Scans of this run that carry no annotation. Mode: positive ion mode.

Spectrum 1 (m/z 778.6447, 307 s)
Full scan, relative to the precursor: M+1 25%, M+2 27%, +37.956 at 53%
strong (>30%): 590.6437 592.6264
medium (5-30%): 176.8881 454.7062 510.6707 512.6893 552.6989 594.6364 608.6627 610.6649

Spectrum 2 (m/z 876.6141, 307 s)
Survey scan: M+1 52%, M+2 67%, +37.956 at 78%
strong (>30%): 646.5844 648.6015 690.6143 692.6063
medium (5-30%): 176.8788 592.6401 610.6614 659.5964 660.5821 708.6352

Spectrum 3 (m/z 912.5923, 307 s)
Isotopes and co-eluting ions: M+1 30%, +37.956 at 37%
strong (>30%): 176.8769 470.0391 485.7965 646.5916 664.6084 690.6290 708.6539 728.5602 744.5756 788.5989

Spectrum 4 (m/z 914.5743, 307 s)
strong (>30%): 176.8825 594.6227 648.5908 688.6730 690.6105 692.6063 728.5526 730.5417 746.5749 752.7315

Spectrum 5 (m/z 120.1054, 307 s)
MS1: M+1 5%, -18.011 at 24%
strong (>30%): 58.0662 59.0750 102.0960
medium (5-30%): 43.0203 60.0839 120.1060

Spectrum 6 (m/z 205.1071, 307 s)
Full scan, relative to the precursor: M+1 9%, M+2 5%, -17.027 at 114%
strong (>30%): 60.0817 100.0235
medium (5-30%): 67.0461 86.0350 102.0932 146.0318
weak (<5%): 58.0640 85.0329

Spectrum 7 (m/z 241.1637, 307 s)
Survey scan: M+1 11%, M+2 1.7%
strong (>30%): 98.9777 241.1631
medium (5-30%): 40.9623 58.0662 94.9330 96.9289 128.1133 178.8809 196.1129
weak (<5%): 54.9854

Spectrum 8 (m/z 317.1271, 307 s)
strong (>30%): 96.9317 98.9749 176.8847 178.8752 241.1565
medium (5-30%): 122.1042 126.0600 136.9440 145.0840 147.0815

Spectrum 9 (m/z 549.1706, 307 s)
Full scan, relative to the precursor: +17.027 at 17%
strong (>30%): 42.9531 92.8604 94.9221 175.1395 176.0874 176.8809 178.8771 213.9008 307.6821 310.7663

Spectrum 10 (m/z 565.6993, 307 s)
strong (>30%): 46.0244 56.9938 176.8791 178.8865 179.0990 187.8281 209.2198 225.0281 230.0096 302.7349

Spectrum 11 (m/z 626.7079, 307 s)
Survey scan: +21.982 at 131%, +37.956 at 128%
strong (>30%): 176.8791 440.7605
medium (5-30%): 62.0253 94.9385 178.8846 189.9431 228.7984 328.0171 332.8120 381.3208

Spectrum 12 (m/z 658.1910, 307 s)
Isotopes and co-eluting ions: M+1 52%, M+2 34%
strong (>30%): 176.8828 534.7390 658.1977
medium (5-30%): 66.9483 94.9344 95.9297 114.1083 138.9164 436.7511 628.1821

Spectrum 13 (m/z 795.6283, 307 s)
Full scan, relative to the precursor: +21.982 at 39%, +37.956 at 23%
strong (>30%): 61.0419 93.0324 96.0041 126.0852 149.1665 176.8828 178.8865 591.6321 627.7876 658.1833

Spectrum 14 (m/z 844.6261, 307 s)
strong (>30%): 104.8551 176.8791 327.2412 591.6321
medium (5-30%): 178.8734 227.9935 263.8946 293.0449 293.7815 333.2377

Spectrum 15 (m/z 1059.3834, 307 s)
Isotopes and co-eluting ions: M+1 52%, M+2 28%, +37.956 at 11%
strong (>30%): 1059.3922
medium (5-30%): 42.0397 64.9704 176.8791 192.8907 209.9278 256.0320 471.9399 719.0334 758.5275

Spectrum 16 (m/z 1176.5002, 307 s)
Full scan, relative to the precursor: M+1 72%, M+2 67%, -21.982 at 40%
strong (>30%): 866.4759 868.4462 876.4744 886.5219 898.4540 900.5024 928.4660 960.4689 960.6213 1059.3785

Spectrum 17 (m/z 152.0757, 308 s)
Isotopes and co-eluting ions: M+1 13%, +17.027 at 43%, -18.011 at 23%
strong (>30%): 56.0535 63.0054 74.0001 77.0423 79.0536 94.0709 102.0548 106.0659 107.0786 134.0632

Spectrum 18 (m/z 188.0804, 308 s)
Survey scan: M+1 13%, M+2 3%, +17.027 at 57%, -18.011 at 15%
strong (>30%): 72.0844 99.0252 139.0506 152.0571 170.0732
medium (5-30%): 58.0683 58.9962 70.0667 100.0783 117.0712

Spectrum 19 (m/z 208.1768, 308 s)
strong (>30%): 193.1524 208.1783
medium (5-30%): 57.0416 71.0489 75.1092 84.0779 85.0303 94.0682 123.0689 192.1458

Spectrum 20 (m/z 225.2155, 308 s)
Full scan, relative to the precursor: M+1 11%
strong (>30%): 40.9632 44.0505 70.0667 83.0002 84.9189 86.9133 93.0446 96.0840 101.0112 105.0350

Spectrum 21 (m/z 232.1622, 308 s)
strong (>30%): 85.0329 176.8753
medium (5-30%): 71.0536 84.9099 91.0411 96.0867 139.0506 149.8745 153.9049 157.1913

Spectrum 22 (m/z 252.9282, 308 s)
strong (>30%): 42.9595 46.9963 81.0870 94.9303 96.0716 98.0988 124.1172 127.8938 139.0539 144.8369

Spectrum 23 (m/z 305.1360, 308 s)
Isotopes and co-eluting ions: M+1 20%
strong (>30%): 110.0747 112.0891 150.0569 156.0867 214.1023 270.0993
medium (5-30%): 71.0513 226.1066 243.1445 244.1206

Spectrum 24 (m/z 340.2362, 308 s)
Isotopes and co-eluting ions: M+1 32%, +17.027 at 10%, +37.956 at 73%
strong (>30%): 176.8791 178.8790
medium (5-30%): 58.0673 62.0618 94.9316 96.9234 123.0533 128.1069 150.0587 197.1732

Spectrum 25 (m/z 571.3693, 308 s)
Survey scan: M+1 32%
strong (>30%): 176.8809 571.3703
medium (5-30%): 61.9257 178.8771 319.9905 327.6761 340.2316 374.8227 375.7919 412.8995

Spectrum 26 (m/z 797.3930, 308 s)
strong (>30%): 797.3898
medium (5-30%): 46.9963 176.8772 326.7507 337.9284 339.8636 363.9405 571.3669 582.6251 673.6432

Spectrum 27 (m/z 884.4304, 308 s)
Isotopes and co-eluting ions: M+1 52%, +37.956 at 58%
strong (>30%): 797.3819 884.4225
medium (5-30%): 53.8976 130.1735 176.8809 248.2042 590.6447 781.8541 786.5216 828.5233

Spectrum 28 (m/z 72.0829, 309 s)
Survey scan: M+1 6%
strong (>30%): 42.0360 56.0503 57.0607
medium (5-30%): 40.1568 44.0524 50.1328 51.3843 60.2779 70.0479 72.0868

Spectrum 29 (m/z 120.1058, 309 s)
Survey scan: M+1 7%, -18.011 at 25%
strong (>30%): 58.0661 59.0739 102.0931
medium (5-30%): 43.0203 60.0816

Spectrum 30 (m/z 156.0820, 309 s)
strong (>30%): 110.0746
medium (5-30%): 58.0661 59.0739 68.0486 81.0465 82.0529 83.0655 93.0486 95.0644 102.0988

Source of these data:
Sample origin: Homo sapiens
Instrument: ABI Sciex 6600 TripleTOF
Preparation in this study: Cells extracted with acetonitrile:methanol:water 2:2:1 with labeled internal standards, homogenized, sonicated, dried, reconstituted in 50% acetonitrile; HILIC (BEH Amide) UPLC with TripleTOF 6600 IDA, positive mode.
This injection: genotype: wild type; strain: MCF-7; material: breast cancer cells; chromatography: Reversed phase; ACQUITY UPLC BEH Amide (100 x 2.1mm,1.7um)
Title: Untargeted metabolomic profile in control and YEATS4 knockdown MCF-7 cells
